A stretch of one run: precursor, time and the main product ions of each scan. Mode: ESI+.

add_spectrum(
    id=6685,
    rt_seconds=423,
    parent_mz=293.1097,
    mz=[60.045, 74.059, 86.063, 88.040, 102.056, 114.059, 132.069, 138.057, 160.064],
    relInt=[4, 20, 24, 11, 6, 26, 100, 4, 50]
)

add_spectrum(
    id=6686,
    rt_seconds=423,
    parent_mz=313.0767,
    mz=[56.049, 91.056, 99.126, 102.049, 132.071, 156.031, 160.066, 180.035, 198.045, 313.072],
    relInt=[33, 33, 33, 33, 67, 100, 67, 100, 100, 67]
)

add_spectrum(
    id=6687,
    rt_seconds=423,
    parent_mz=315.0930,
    mz=[70.068, 97.031, 114.059, 132.066, 168.030, 182.045, 239.075, 256.075, 257.083, 315.097],
    relInt=[11, 10, 3, 3, 4, 31, 4, 4, 19, 100]
)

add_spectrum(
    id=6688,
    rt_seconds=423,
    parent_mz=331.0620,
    mz=[70.063, 84.047, 98.989, 114.036, 181.068, 207.053, 225.064, 239.070, 286.069, 315.092],
    relInt=[49, 49, 65, 32, 65, 95, 49, 49, 49, 100]
)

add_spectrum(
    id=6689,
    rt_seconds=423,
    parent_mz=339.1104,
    mz=[109.079, 131.047, 153.068, 154.076, 155.086, 156.094, 181.068, 182.075, 256.104, 257.110],
    relInt=[7, 7, 5, 5, 76, 7, 100, 8, 24, 4]
)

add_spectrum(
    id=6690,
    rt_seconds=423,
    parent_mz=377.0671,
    mz=[84.084, 107.962, 109.082, 129.109, 131.051, 155.084, 181.068, 223.221, 256.104, 304.084],
    relInt=[11, 11, 23, 23, 23, 72, 100, 23, 34, 23]
)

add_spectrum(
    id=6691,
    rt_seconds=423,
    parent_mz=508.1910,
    mz=[156.073, 173.100, 179.061, 233.066, 290.096, 308.111, 344.116, 361.147, 433.149, 508.194],
    relInt=[41, 100, 11, 27, 11, 16, 27, 16, 16, 16]
)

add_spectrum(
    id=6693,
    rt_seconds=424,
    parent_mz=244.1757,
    mz=[60.047, 70.068, 71.067, 72.088, 76.044, 84.085, 100.043, 112.058, 116.076, 143.048],
    relInt=[61, 77, 15, 15, 15, 100, 31, 46, 31, 31]
)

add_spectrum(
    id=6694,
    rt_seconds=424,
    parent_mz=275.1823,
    mz=[83.061, 84.083, 101.073, 111.093, 128.085, 129.108, 130.089, 147.119, 239.162, 257.165],
    relInt=[48, 100, 24, 14, 19, 65, 87, 24, 27, 29]
)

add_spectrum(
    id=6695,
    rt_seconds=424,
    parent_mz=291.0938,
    mz=[70.030, 74.026, 84.046, 85.041, 88.041, 116.041, 130.053, 134.050],
    relInt=[8, 11, 5, 5, 100, 8, 23, 11]
)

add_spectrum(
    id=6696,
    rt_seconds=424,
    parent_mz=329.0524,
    mz=[70.070, 85.065, 98.986, 112.088, 115.088, 116.073, 127.089, 130.053, 158.102, 197.110],
    relInt=[13, 9, 100, 9, 9, 9, 9, 9, 13, 18]
)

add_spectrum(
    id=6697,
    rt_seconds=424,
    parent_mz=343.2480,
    mz=[70.067, 72.082, 97.030, 98.032],
    relInt=[5, 100, 7, 11]
)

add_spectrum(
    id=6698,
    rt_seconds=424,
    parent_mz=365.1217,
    mz=[57.031, 70.067, 72.083, 123.060, 136.067, 137.069, 160.062, 175.121, 216.089, 365.119],
    relInt=[12, 25, 37, 25, 37, 25, 25, 25, 49, 100]
)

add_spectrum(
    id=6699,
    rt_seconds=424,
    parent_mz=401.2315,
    mz=[70.067, 112.088, 136.064, 175.123, 245.121, 254.169, 272.182, 383.214, 384.216, 401.232],
    relInt=[62, 37, 25, 62, 37, 49, 100, 37, 62, 88]
)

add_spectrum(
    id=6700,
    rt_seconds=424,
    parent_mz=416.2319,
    mz=[70.067, 71.092, 84.085, 129.106, 147.117, 173.100, 185.098, 204.141, 301.197, 416.231],
    relInt=[28, 5, 7, 12, 21, 7, 7, 19, 100, 20]
)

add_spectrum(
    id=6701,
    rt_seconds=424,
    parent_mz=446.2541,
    mz=[103.043, 112.051, 114.147, 175.119, 204.135, 211.127, 229.147, 298.979, 301.199, 428.238],
    relInt=[50, 75, 50, 75, 75, 50, 50, 50, 100, 75]
)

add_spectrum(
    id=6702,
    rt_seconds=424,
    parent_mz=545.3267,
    mz=[70.066, 86.098, 115.080, 118.062, 120.083, 129.108, 136.062, 446.251, 527.094, 527.323],
    relInt=[50, 25, 25, 25, 50, 25, 25, 100, 50, 50]
)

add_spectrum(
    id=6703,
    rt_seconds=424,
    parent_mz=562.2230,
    mz=[41.063, 126.059, 133.063, 204.095, 286.790, 341.114, 359.131, 408.244, 544.242, 545.327],
    relInt=[15, 30, 30, 100, 30, 30, 59, 30, 30, 59]
)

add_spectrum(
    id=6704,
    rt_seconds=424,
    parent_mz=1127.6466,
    mz=[91.897, 138.055, 147.080, 371.416, 469.108, 524.493, 559.650, 589.491, 592.293, 1127.645],
    relInt=[1, 1, 1, 1, 1, 1, 1, 1, 1, 100]
)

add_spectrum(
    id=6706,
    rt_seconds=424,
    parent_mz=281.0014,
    mz=[73.049, 103.044, 104.082, 106.912, 109.048, 113.994, 136.077, 147.956, 150.033, 179.952],
    relInt=[33, 33, 33, 33, 33, 33, 33, 100, 67, 67]
)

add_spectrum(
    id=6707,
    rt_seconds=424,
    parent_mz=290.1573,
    mz=[70.067, 72.083, 75.034, 78.990, 88.045, 112.094, 116.074, 130.057, 175.125, 196.080],
    relInt=[95, 57, 38, 38, 57, 38, 57, 38, 100, 76]
)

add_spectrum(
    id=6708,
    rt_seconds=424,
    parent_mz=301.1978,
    mz=[69.047, 70.066, 71.068, 72.083, 80.051, 82.079, 84.085, 125.018, 195.101, 290.153],
    relInt=[16, 96, 32, 16, 16, 16, 100, 16, 32, 32]
)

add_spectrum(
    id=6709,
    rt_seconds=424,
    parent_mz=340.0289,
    mz=[123.057, 131.052, 136.067, 155.088, 156.094, 181.068, 182.070, 257.108, 262.951, 323.088],
    relInt=[29, 29, 39, 29, 49, 39, 100, 49, 29, 39]
)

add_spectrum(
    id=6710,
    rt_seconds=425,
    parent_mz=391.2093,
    mz=[57.069, 70.069, 71.088, 112.091, 149.028, 164.932, 171.083, 175.123, 290.156, 391.204],
    relInt=[15, 15, 15, 15, 100, 15, 15, 23, 15, 30]
)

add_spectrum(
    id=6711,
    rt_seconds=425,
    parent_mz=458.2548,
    mz=[70.068, 88.044, 97.036, 102.056, 129.105, 134.052, 149.026, 329.202, 441.218, 458.250],
    relInt=[27, 41, 27, 27, 27, 41, 41, 41, 27, 100]
)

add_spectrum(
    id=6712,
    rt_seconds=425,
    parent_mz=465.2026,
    mz=[70.068, 118.092, 126.062, 138.055, 204.101, 228.055, 245.086, 247.110, 262.117, 350.138],
    relInt=[50, 50, 100, 50, 50, 50, 100, 50, 75, 75]
)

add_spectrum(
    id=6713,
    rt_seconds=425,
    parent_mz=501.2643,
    mz=[70.066, 81.911, 84.047, 138.068, 153.083, 155.089, 157.837, 223.089, 279.004, 386.227],
    relInt=[33, 33, 33, 33, 33, 33, 33, 67, 67, 100]
)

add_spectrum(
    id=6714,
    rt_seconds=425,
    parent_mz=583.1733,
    mz=[59.025, 97.030, 105.136, 128.131, 145.062, 177.040, 421.105, 508.157, 550.166, 565.156],
    relInt=[20, 20, 20, 20, 20, 80, 100, 40, 60, 40]
)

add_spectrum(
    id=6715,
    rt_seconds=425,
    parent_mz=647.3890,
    mz=[72.082, 126.052, 129.103, 201.136, 244.187, 324.049, 329.230, 444.297, 583.236, 647.387],
    relInt=[3, 3, 16, 5, 5, 5, 11, 49, 5, 100]
)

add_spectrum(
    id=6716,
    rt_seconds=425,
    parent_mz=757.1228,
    mz=[232.093, 250.097, 348.079, 410.043, 428.052, 508.033, 604.065, 622.062, 647.390, 757.120],
    relInt=[10, 12, 23, 13, 7, 12, 42, 15, 15, 100]
)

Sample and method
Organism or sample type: Homo sapiens
Instrument: ABI Sciex 6600 TripleTOF
Study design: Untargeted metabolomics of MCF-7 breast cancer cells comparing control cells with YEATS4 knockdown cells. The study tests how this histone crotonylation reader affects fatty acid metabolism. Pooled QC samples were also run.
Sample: strain: MCF-7; material: breast cancer cells; genotype: wild type; chromatography: Reversed phase; ACQUITY UPLC BEH Amide (100 x 2.1mm,1.7um)
Project: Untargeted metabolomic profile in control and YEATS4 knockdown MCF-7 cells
